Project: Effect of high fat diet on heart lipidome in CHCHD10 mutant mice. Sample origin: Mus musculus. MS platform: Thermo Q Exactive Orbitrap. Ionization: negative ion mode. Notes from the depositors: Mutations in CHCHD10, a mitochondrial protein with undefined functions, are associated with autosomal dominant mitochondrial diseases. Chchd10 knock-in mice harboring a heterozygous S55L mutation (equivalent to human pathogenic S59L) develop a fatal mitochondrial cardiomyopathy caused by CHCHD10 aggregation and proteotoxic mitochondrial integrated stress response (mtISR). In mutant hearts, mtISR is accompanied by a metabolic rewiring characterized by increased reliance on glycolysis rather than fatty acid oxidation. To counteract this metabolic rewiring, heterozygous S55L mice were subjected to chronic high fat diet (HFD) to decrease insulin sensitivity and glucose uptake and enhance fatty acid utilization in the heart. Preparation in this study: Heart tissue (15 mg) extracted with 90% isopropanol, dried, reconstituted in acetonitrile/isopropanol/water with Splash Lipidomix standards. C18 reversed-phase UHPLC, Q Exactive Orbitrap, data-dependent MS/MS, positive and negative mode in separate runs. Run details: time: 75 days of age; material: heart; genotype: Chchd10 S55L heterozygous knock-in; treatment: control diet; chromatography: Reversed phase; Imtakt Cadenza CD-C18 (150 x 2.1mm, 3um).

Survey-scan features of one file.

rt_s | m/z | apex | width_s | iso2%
117 | 343.9439 | 2.1e5 | 6 | -
117 | 493.0527 | 2.1e5 | 7 | -
117 | 512.8594 | 2.1e5 | 5 | -
117 | 214.0334 | 2.0e5 | 7 | -
117 | 375.8914 | 1.9e5 | 5 | -
117 | 434.9528 | 1.9e5 | 6 | -
117 | 507.0026 | 1.9e5 | 5 | -
117 | 328.9628 | 1.9e5 | 5 | -
117 | 203.0204 | 1.8e5 | 6 | -
117 | 522.8881 | 1.7e5 | 5 | -
117 | 316.9826 | 1.7e5 | 6 | -
117 | 379.0825 | 1.6e5 | 7 | -
117 | 337.0533 | 1.6e5 | 9 | -
117 | 455.1016 | 1.6e5 | 8 | -
117 | 352.9883 | 1.6e5 | 8 | -
117 | 430.8954 | 1.5e5 | 5 | -
117 | 318.0031 | 1.5e5 | 8 | -
117 | 426.9210 | 1.5e5 | 3 | -
117 | 412.9242 | 1.4e5 | 6 | -
117 | 496.8857 | 1.4e5 | 5 | -
117 | 299.0969 | 1.4e5 | 5 | -
117 | 429.0081 | 1.4e5 | 5 | -
117 | 278.0429 | 1.3e5 | 6 | -
117 | 355.9436 | 1.3e5 | 5 | -
117 | 506.9142 | 1.3e5 | 9 | -
117 | 298.0698 | 1.3e5 | 12 | -
117 | 404.8923 | 1.2e5 | 5 | -
117 | 430.9335 | 1.1e5 | 7 | -
117 | 243.9575 | 1.1e5 | 6 | -
117 | 418.9790 | 1.0e5 | 6 | -
117 | 314.0968 | 9.8e4 | 8 | -
117 | 256.0502 | 9.8e4 | 10 | -
117 | 433.0868 | 9.7e4 | 12 | -
117 | 205.9919 | 7.3e4 | 7 | -
117 | 345.0460 | 5.9e4 | 7 | -
119 | 612.9201 | 6.0e5 | 5 | -
119 | 346.9723 | 5.9e5 | 8 | -
119 | 440.0283 | 5.6e5 | 6 | -
119 | 418.0007 | 5.5e5 | 5 | -
119 | 580.9721 | 5.2e5 | 6 | -
119 | 469.0471 | 5.1e5 | 7 | -
119 | 341.0060 | 5.1e5 | 7 | -
119 | 305.0472 | 5.0e5 | 7 | -
119 | 466.1234 | 4.7e5 | 7 | -
119 | 523.8811 | 4.5e5 | 6 | -
119 | 509.9042 | 4.3e5 | 6 | -
119 | 344.9366 | 4.3e5 | 7 | -
119 | 217.0298 | 4.1e5 | 5 | -
119 | 509.0264 | 4.0e5 | 7 | -
119 | 360.9106 | 3.9e5 | 7 | -
119 | 258.0749 | 3.7e5 | 6 | -
119 | 299.0877 | 3.6e5 | 7 | -
119 | 493.9685 | 3.6e5 | 6 | -
119 | 513.9614 | 3.5e5 | 6 | -
119 | 438.9270 | 3.4e5 | 6 | -
119 | 283.1136 | 3.3e5 | 8 | -
119 | 525.8784 | 3.3e5 | 6 | -
119 | 451.9458 | 3.2e5 | 5 | -
119 | 456.0029 | 3.2e5 | 6 | -
119 | 598.9433 | 3.2e5 | 7 | -
119 | 315.0246 | 3.2e5 | 7 | -
119 | 543.0619 | 3.1e5 | 5 | -
119 | 491.9334 | 3.0e5 | 5 | -
119 | 314.0874 | 3.0e5 | 7 | -
119 | 452.1379 | 2.9e5 | 6 | -
119 | 259.9401 | 2.8e5 | 8 | -
119 | 354.9655 | 2.8e5 | 7 | -
119 | 279.0273 | 2.7e5 | 8 | -
119 | 576.9599 | 2.7e5 | 5 | -
119 | 444.9817 | 2.6e5 | 6 | -
119 | 491.0293 | 2.6e5 | 6 | -
119 | 267.9632 | 2.5e5 | 8 | -
119 | 543.0154 | 2.4e5 | 3 | -
119 | 493.9305 | 2.3e5 | 5 | -
119 | 476.0060 | 2.3e5 | 5 | -
119 | 517.9364 | 2.3e5 | 6 | -
119 | 346.9338 | 2.3e5 | 5 | -
119 | 224.9589 | 2.2e5 | 7 | -
119 | 256.0595 | 2.2e5 | 5 | -
119 | 505.1063 | 2.2e5 | 5 | -
119 | 477.9946 | 2.1e5 | 6 | -
119 | 333.9770 | 2.1e5 | 7 | -
119 | 343.0034 | 2.1e5 | 6 | -
119 | 498.0321 | 2.1e5 | 7 | -
119 | 361.0202 | 2.0e5 | 7 | -
119 | 419.0222 | 2.0e5 | 6 | -
119 | 491.9799 | 1.9e5 | 5 | -
119 | 422.9532 | 1.9e5 | 6 | -
119 | 376.9942 | 1.9e5 | 7 | -
119 | 497.9887 | 1.9e5 | 5 | -
119 | 503.9770 | 1.9e5 | 7 | -
119 | 581.0182 | 1.9e5 | 6 | -
119 | 362.9078 | 1.8e5 | 6 | -
119 | 454.9015 | 1.8e5 | 7 | -
119 | 412.1587 | 1.8e5 | 7 | -
119 | 444.8723 | 1.8e5 | 5 | -
119 | 654.9039 | 1.8e5 | 3 | -
119 | 330.0702 | 1.8e5 | 7 | -
119 | 455.0293 | 1.7e5 | 5 | -
119 | 635.0248 | 1.7e5 | 8 | -
119 | 501.9625 | 1.7e5 | 3 | -
119 | 414.9599 | 1.6e5 | 7 | -
119 | 520.0597 | 1.6e5 | 7 | -
119 | 284.0984 | 1.6e5 | 5 | -
119 | 406.9376 | 1.6e5 | 3 | -
119 | 529.9360 | 1.5e5 | 6 | -
119 | 539.9652 | 1.5e5 | 6 | -
119 | 587.0269 | 1.4e5 | 6 | -
119 | 353.0269 | 1.4e5 | 9 | -
119 | 285.1126 | 1.4e5 | 7 | -
119 | 338.9914 | 1.4e5 | 6 | -
119 | 225.0616 | 1.3e5 | 9 | -
119 | 348.9698 | 1.3e5 | 6 | -
119 | 331.0552 | 1.3e5 | 5 | -
119 | 446.0841 | 1.2e5 | 5 | -
119 | 533.9109 | 1.2e5 | 7 | -
119 | 594.0617 | 7.4e4 | 6 | -
119 | 329.0861 | 7.3e4 | 8 | -
119 | 607.9533 | 6.4e4 | 5 | -
119 | 279.0548 | 5.3e4 | 9 | -
120 | 293.0494 | 5.7e5 | 6 | -
120 | 325.0321 | 5.5e5 | 7 | -
120 | 336.0913 | 4.9e5 | 6 | -
120 | 436.0982 | 4.5e5 | 7 | -
120 | 385.1477 | 4.2e5 | 6 | -
120 | 347.1128 | 3.6e5 | 6 | -
120 | 593.0152 | 3.6e5 | 6 | -
120 | 347.0708 | 3.6e5 | 9 | -
120 | 577.0400 | 3.2e5 | 5 | -
120 | 499.0516 | 3.1e5 | 6 | -
120 | 759.9160 | 3.1e5 | 5 | -
120 | 295.0007 | 2.9e5 | 9 | -
120 | 614.9158 | 2.9e5 | 5 | -
120 | 523.9912 | 2.8e5 | 6 | -
120 | 521.0336 | 2.6e5 | 5 | -
120 | 670.8787 | 2.6e5 | 5 | -
120 | 251.0178 | 2.5e5 | 5 | -
120 | 603.0018 | 2.4e5 | 9 | -
120 | 268.0705 | 2.4e5 | 10 | -
120 | 471.9869 | 2.4e5 | 7 | -
120 | 460.9557 | 2.4e5 | 6 | -
120 | 509.9430 | 2.1e5 | 5 | -
120 | 410.1273 | 2.0e5 | 5 | -
120 | 411.9927 | 1.9e5 | 5 | -
120 | 514.0053 | 1.9e5 | 3 | -
120 | 488.0030 | 1.8e5 | 6 | -
120 | 547.9660 | 1.6e5 | 9 | -
120 | 743.9419 | 1.6e5 | 5 | -
120 | 345.0971 | 1.6e5 | 5 | -
120 | 365.9725 | 1.5e5 | 10 | -
120 | 567.9025 | 1.5e5 | 8 | -
120 | 315.0716 | 1.5e5 | 6 | -
120 | 364.0919 | 1.5e5 | 5 | -
120 | 560.9859 | 1.4e5 | 5 | -
120 | 413.1427 | 1.4e5 | 6 | -
120 | 386.1318 | 1.2e5 | 3 | -
120 | 352.0525 | 1.2e5 | 7 | -
120 | 294.0170 | 8.0e4 | 6 | -
120 | 230.0072 | 7.9e4 | 9 | -
120 | 451.0986 | 7.3e4 | 5 | -
120 | 422.9119 | 6.6e4 | 9 | -
121 | 389.1316 | 3.4e5 | 7 | -
121 | 348.1048 | 3.0e5 | 6 | -
121 | 296.0211 | 2.0e5 | 8 | -
121 | 398.1430 | 1.9e5 | 5 | -
121 | 420.1248 | 1.6e5 | 6 | -
121 | 243.9662 | 1.5e5 | 10 | -
121 | 630.1202 | 1.5e5 | 5 | -
121 | 452.0826 | 1.5e5 | 7 | -
121 | 352.0821 | 1.3e5 | 6 | -
121 | 414.1268 | 1.2e5 | 3 | -
121 | 504.0857 | 1.1e5 | 6 | -
121 | 371.1319 | 1.1e5 | 7 | -
121 | 332.9567 | 1.0e5 | 10 | -
121 | 383.0710 | 9.1e4 | 5 | -
121 | 407.0989 | 6.2e4 | 8 | -
122 | 266.0895 | 3.4e5 | 8 | -
122 | 292.0674 | 1.9e5 | 7 | -
122 | 310.0780 | 1.8e5 | 6 | -
122 | 372.1048 | 1.8e5 | 6 | -
122 | 209.0666 | 1.6e5 | 6 | -
122 | 355.0758 | 1.4e5 | 5 | -
122 | 573.1103 | 1.1e5 | 6 | -
122 | 264.0280 | 1.0e5 | 5 | -
122 | 535.1541 | 8.9e4 | 6 | -
122 | 462.1915 | 5.1e4 | 8 | -
122 | 265.9953 | 4.5e4 | 5 | -
123 | 219.0146 | 4.6e5 | 16 | -
123 | 319.0783 | 2.1e5 | 6 | -
123 | 265.0191 | 1.8e5 | 5 | -
123 | 248.0400 | 1.4e5 | 5 | -
123 | 228.0643 | 1.3e5 | 20 | -
123 | 288.0837 | 9.1e4 | 5 | -
123 | 282.0284 | 7.7e4 | 5 | -
123 | 229.1556 | 7.5e4 | 7 | -
123 | 292.0362 | 7.4e4 | 3 | -
124 | 665.0691 | 2.8e5 | 19 | -
124 | 512.2687 | 2.6e5 | 9 | -
124 | 269.0878 | 2.4e5 | 15 | -
124 | 210.9829 | 2.1e5 | 9 | -
